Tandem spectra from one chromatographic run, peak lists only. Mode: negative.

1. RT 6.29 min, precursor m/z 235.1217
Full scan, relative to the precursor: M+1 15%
134.0419(0.50)
177.0897(1.00)
217.0816(0.56)
218.0959(0.58)
220.0946(0.55)
235.1202(0.88)

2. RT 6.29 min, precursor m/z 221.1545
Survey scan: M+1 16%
221.1544(1.00)

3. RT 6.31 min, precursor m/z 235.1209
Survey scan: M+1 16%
177.0928(1.00)
235.1200(0.43)

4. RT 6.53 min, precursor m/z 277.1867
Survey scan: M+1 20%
277.1848(1.00)

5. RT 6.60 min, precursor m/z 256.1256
256.6248(1.00)

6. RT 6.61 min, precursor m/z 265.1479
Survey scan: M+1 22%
265.1469(1.00)

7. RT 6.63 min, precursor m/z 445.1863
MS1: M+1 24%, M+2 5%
277.1844(1.00)
366.1656(0.84)

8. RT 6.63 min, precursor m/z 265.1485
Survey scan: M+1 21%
265.1476(1.00)

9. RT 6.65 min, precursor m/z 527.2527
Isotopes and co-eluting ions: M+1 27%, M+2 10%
225.0075(0.18)
527.2516(1.00)

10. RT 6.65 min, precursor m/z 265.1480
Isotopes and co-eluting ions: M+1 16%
118.9449(0.15)
265.1484(1.00)

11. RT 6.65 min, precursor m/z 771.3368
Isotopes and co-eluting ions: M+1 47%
145.0515(0.22)
235.1010(0.19)
265.1090(1.00)

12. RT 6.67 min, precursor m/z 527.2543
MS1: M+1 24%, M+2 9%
527.2532(1.00)

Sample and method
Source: Asparagopsis taxiformis
MS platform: Bruker timsTOF
Sample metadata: sampling year: 2021; time: Summer; material: gametophyte thalli; month: 8; chromatography: Reversed phase; Phenomenex Kinetex C18 (50 x 2.1mm,1.7um); site: Shikmona
Study: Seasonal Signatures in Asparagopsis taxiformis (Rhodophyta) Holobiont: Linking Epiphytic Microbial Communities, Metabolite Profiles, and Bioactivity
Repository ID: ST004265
